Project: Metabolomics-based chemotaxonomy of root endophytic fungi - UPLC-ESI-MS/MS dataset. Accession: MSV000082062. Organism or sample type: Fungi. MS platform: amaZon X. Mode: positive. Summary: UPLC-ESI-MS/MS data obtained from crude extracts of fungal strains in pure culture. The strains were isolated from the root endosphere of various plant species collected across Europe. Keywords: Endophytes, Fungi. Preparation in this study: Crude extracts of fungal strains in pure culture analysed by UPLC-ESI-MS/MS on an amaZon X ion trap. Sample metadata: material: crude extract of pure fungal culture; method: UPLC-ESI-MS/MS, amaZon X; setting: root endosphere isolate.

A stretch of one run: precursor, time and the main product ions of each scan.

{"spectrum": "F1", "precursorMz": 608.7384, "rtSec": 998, "mz": [256.147, 309.053, 315.115, 354.899, 435.061, 435.218, 465.142, 491.256, 495.138, 551.155, 589.105, 589.475, 591.362, 606.455], "relInt": [30, 27, 32, 42, 43, 35, 38, 32, 64, 100, 28, 64, 48, 88]}

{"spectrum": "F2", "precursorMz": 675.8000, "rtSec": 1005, "mz": [337.085, 339.160, 377.083, 391.135, 434.975, 449.098, 516.200, 533.264, 544.293, 545.289, 546.236, 587.376, 657.458, 658.503], "relInt": [7, 6, 11, 6, 7, 10, 6, 6, 8, 100, 34, 7, 19, 9]}

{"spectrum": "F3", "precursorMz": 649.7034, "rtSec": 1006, "mz": [335.040, 435.066, 475.142, 490.258, 493.234, 503.243, 505.183, 507.252, 518.240, 519.270, 520.254, 591.362, 631.431, 632.376], "relInt": [4, 3, 3, 3, 3, 4, 2, 4, 5, 100, 29, 3, 24, 6]}

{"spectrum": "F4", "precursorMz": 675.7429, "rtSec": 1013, "mz": [235.988, 281.169, 393.104, 394.030, 445.039, 545.302, 546.273, 546.465, 547.403, 563.203, 587.373, 611.437, 657.546, 658.417], "relInt": [25, 48, 33, 23, 22, 84, 100, 23, 23, 41, 47, 20, 66, 25]}

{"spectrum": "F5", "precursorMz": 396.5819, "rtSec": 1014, "mz": [130.124, 131.010, 158.103, 195.928, 268.964, 271.897, 284.050, 293.931, 311.063, 340.180, 340.364, 341.239, 377.083, 377.847], "relInt": [69, 9, 8, 10, 11, 8, 13, 11, 29, 100, 17, 18, 13, 22]}

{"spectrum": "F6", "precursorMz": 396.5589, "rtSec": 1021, "mz": [200.147, 228.928, 257.178, 311.147, 325.179, 335.146, 340.361, 341.173, 352.209, 376.689, 377.192, 378.184, 379.081, 379.934], "relInt": [64, 38, 42, 94, 94, 59, 100, 40, 47, 78, 67, 36, 56, 51]}

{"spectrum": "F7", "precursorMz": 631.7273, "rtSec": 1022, "mz": [281.089, 282.146, 283.171, 319.034, 320.192, 375.064, 377.080, 416.176, 513.270, 586.388, 587.312, 611.473, 612.242, 613.361], "relInt": [76, 38, 22, 75, 25, 47, 33, 20, 27, 100, 63, 45, 30, 33]}

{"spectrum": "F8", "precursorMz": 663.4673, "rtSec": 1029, "mz": [269.178, 336.028, 449.118, 481.047, 489.225, 495.116, 496.100, 549.177, 551.215, 552.176, 607.323, 608.311, 639.306, 643.538], "relInt": [5, 8, 6, 6, 21, 50, 14, 13, 93, 25, 100, 24, 5, 7]}

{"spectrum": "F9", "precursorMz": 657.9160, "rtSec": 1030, "mz": [307.047, 313.124, 317.134, 319.089, 320.124, 374.998, 377.076, 458.905, 592.434, 593.294, 593.505, 638.546, 640.300, 641.279], "relInt": [13, 18, 18, 100, 14, 36, 12, 12, 93, 11, 12, 25, 37, 17]}

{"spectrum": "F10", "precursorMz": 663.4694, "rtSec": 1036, "mz": [336.031, 481.041, 489.202, 490.272, 495.097, 496.145, 549.144, 550.166, 551.212, 552.199, 607.284, 608.302, 617.510, 643.455], "relInt": [11, 6, 14, 6, 47, 27, 14, 7, 100, 46, 95, 33, 5, 8]}

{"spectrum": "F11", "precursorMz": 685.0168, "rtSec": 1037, "mz": [282.161, 354.813, 355.860, 358.799, 428.875, 429.872, 630.587, 648.615, 649.587, 666.657, 667.626], "relInt": [6, 4, 2, 3, 21, 6, 4, 12, 4, 100, 51]}

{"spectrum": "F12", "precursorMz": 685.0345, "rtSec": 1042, "mz": [282.185, 354.955, 426.202, 428.884, 429.860, 630.598, 648.588, 649.625, 666.634, 667.602], "relInt": [5, 2, 2, 13, 3, 5, 8, 3, 100, 53]}

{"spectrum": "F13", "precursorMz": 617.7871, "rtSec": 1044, "mz": [279.015, 301.959, 331.178, 339.140, 340.092, 416.067, 535.110, 536.202, 537.241, 538.427, 539.301, 579.335, 597.889, 599.355], "relInt": [41, 25, 21, 61, 22, 35, 44, 37, 100, 21, 19, 26, 41, 28]}

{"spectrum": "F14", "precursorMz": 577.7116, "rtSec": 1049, "mz": [247.140, 263.029, 265.089, 312.995, 319.179, 365.900, 481.119, 490.117, 496.334, 504.116, 505.928, 529.453, 557.326, 575.382], "relInt": [69, 54, 58, 77, 70, 74, 60, 45, 41, 42, 55, 48, 75, 100]}

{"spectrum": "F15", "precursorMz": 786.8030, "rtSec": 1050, "mz": [443.960, 486.169, 505.294, 599.561, 601.437, 602.445, 647.402, 692.434, 722.599, 723.519, 749.647, 761.460, 767.594, 769.663], "relInt": [14, 19, 23, 32, 37, 16, 17, 25, 100, 44, 16, 15, 41, 14]}

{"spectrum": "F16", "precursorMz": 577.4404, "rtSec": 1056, "mz": [161.897, 234.967, 265.117, 272.928, 303.104, 338.116, 503.397, 505.430, 514.241, 517.834, 534.522, 559.124, 568.304, 575.057], "relInt": [100, 66, 65, 51, 76, 55, 79, 88, 71, 52, 69, 77, 49, 65]}

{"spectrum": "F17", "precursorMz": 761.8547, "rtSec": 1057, "mz": [281.210, 506.498, 574.929, 575.452, 576.455, 577.464, 603.430, 663.269], "relInt": [2, 3, 3, 49, 24, 100, 3, 5]}

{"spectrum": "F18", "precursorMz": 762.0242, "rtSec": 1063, "mz": [503.804, 575.055, 575.331, 575.507, 576.475, 577.480, 663.384, 674.459, 680.395, 715.209, 723.565], "relInt": [4, 3, 36, 20, 22, 100, 6, 3, 4, 2, 3]}

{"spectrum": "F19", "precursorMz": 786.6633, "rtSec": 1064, "mz": [429.215, 448.054, 501.182, 511.181, 512.124, 515.365, 601.501, 602.478, 665.434, 675.586, 720.600, 740.526, 743.647, 748.523], "relInt": [37, 31, 25, 27, 100, 41, 47, 55, 38, 25, 34, 25, 34, 25]}

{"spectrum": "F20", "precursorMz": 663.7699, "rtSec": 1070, "mz": [336.003, 481.241, 495.127, 496.172, 549.192, 551.223, 552.170, 607.320, 607.856, 608.318, 608.746, 647.455, 648.306], "relInt": [4, 2, 33, 19, 4, 76, 25, 100, 3, 20, 2, 7, 3]}

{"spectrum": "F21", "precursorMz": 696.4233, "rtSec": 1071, "mz": [310.042, 331.961, 336.844, 404.269, 410.000, 430.021, 435.491, 457.983, 476.460, 565.649, 596.363, 648.378, 660.835, 664.147], "relInt": [61, 19, 21, 18, 40, 100, 16, 90, 21, 29, 20, 17, 33, 21]}

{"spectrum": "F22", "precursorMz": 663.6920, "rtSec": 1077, "mz": [204.053, 336.009, 491.679, 495.084, 496.105, 549.266, 551.184, 552.240, 555.307, 607.311, 607.847, 608.280, 641.663, 647.422], "relInt": [3, 5, 2, 27, 15, 5, 95, 39, 3, 100, 3, 32, 3, 13]}

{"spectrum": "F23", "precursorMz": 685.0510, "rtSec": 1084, "mz": [219.053, 267.866, 371.209, 423.494, 527.210, 536.772, 586.627, 619.273, 636.794, 657.366, 666.026, 666.657, 667.627, 668.272], "relInt": [6, 6, 4, 5, 4, 8, 13, 5, 6, 8, 6, 100, 33, 4]}

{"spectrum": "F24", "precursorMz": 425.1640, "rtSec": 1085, "mz": [307.884, 309.966, 310.974, 337.991, 383.977, 384.948, 397.155, 401.210, 401.841, 402.236, 403.212, 404.057, 409.710, 420.960], "relInt": [9, 100, 24, 8, 11, 11, 8, 11, 13, 8, 7, 10, 7, 6]}

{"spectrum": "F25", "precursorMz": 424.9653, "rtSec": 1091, "mz": [197.928, 309.984, 310.835, 339.991, 354.085, 383.783, 389.044, 401.974, 402.292, 402.739, 403.096, 404.399, 404.749, 409.679], "relInt": [13, 100, 14, 13, 15, 17, 10, 27, 14, 16, 20, 11, 20, 15]}

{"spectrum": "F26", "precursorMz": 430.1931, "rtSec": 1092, "mz": [229.147, 291.314, 308.015, 310.010, 311.029, 365.949, 384.043, 385.023, 401.788, 402.093, 403.024, 403.741, 404.257, 406.358], "relInt": [14, 15, 19, 100, 30, 28, 27, 16, 26, 14, 13, 26, 14, 15]}

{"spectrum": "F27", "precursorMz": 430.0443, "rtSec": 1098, "mz": [169.872, 239.841, 253.849, 295.959, 309.982, 310.987, 383.944, 401.907, 403.300, 403.986, 411.120, 412.130, 419.897, 427.211], "relInt": [16, 11, 11, 11, 100, 13, 14, 13, 17, 11, 15, 27, 14, 14]}

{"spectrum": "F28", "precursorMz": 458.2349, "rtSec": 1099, "mz": [211.928, 316.115, 337.980, 338.121, 339.056, 373.803, 375.316, 412.897, 429.936, 430.424, 431.028, 432.473, 439.084, 440.444], "relInt": [14, 28, 100, 16, 18, 11, 11, 12, 14, 20, 24, 31, 11, 10]}

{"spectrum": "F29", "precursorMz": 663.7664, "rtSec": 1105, "mz": [329.928, 495.098, 496.029, 496.190, 550.261, 551.234, 552.237, 606.251, 607.311, 608.272, 608.635, 618.116, 647.395, 648.198], "relInt": [4, 36, 7, 7, 4, 72, 33, 4, 100, 28, 5, 6, 10, 5]}

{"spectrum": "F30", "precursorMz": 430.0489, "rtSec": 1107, "mz": [253.986, 291.976, 310.025, 310.994, 337.916, 366.918, 383.958, 384.974, 401.968, 402.333, 403.195, 404.214, 405.498, 412.064], "relInt": [22, 15, 100, 44, 39, 12, 22, 26, 28, 34, 17, 14, 24, 12]}

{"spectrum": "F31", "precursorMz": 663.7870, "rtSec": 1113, "mz": [334.030, 495.188, 496.198, 550.272, 551.233, 552.253, 607.340, 607.816, 608.358, 613.178, 625.490, 647.322, 649.439, 657.368], "relInt": [3, 30, 17, 3, 93, 37, 100, 4, 23, 3, 3, 14, 5, 3]}

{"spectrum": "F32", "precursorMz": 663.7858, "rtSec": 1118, "mz": [333.914, 493.928, 495.092, 496.138, 551.232, 552.201, 591.148, 607.317, 607.839, 608.297, 625.928, 638.626, 647.309, 647.438], "relInt": [4, 3, 27, 21, 78, 21, 4, 100, 3, 33, 3, 3, 9, 3]}

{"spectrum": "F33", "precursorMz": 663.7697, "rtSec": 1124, "mz": [393.991, 478.054, 494.683, 495.105, 496.113, 550.117, 551.252, 552.044, 552.325, 606.906, 607.296, 608.325, 611.554, 647.374], "relInt": [4, 5, 4, 55, 17, 4, 100, 20, 31, 8, 96, 36, 5, 11]}

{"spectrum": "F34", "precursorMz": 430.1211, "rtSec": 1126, "mz": [226.053, 307.993, 310.008, 310.899, 337.976, 366.042, 383.932, 384.936, 402.116, 402.912, 403.293, 404.898, 407.992, 412.087], "relInt": [8, 17, 100, 19, 9, 12, 11, 13, 25, 16, 10, 10, 9, 7]}

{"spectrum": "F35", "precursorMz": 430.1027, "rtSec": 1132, "mz": [226.950, 307.904, 310.017, 310.986, 338.024, 366.043, 383.866, 385.099, 401.147, 401.986, 403.072, 410.710, 413.275, 428.053], "relInt": [12, 23, 100, 26, 14, 11, 36, 26, 12, 13, 17, 13, 13, 17]}

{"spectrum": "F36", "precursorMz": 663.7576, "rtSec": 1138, "mz": [495.085, 496.081, 549.272, 551.204, 551.427, 552.190, 553.490, 571.834, 607.283, 608.315, 629.679, 645.616, 647.367, 648.276], "relInt": [33, 13, 3, 73, 6, 28, 4, 3, 100, 32, 3, 8, 9, 3]}

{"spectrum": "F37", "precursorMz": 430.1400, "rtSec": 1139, "mz": [238.959, 239.991, 309.989, 310.683, 313.113, 366.036, 383.945, 384.966, 386.991, 401.796, 402.272, 402.792, 403.186, 412.121], "relInt": [17, 18, 100, 15, 15, 24, 16, 47, 17, 22, 22, 23, 12, 18]}

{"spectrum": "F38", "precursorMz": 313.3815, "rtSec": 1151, "mz": [102.053, 107.082, 109.098, 123.112, 135.109, 136.913, 137.112, 149.052, 151.053, 185.115, 238.980, 240.059, 257.141, 294.114], "relInt": [8, 21, 69, 36, 13, 27, 100, 6, 11, 27, 31, 15, 70, 6]}

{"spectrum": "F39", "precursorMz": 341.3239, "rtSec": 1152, "mz": [109.061, 123.056, 135.040, 137.115, 149.114, 151.115, 162.990, 179.053, 181.084, 201.115, 249.178, 284.998, 285.148, 312.022], "relInt": [100, 29, 62, 18, 16, 19, 21, 30, 68, 35, 22, 15, 12, 24]}

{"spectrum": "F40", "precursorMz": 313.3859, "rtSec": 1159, "mz": [103.052, 109.131, 117.115, 123.051, 152.084, 202.116, 204.897, 219.021, 238.744, 239.089, 257.175, 258.241, 269.236], "relInt": [13, 100, 16, 55, 20, 26, 27, 11, 24, 24, 28, 16, 5]}
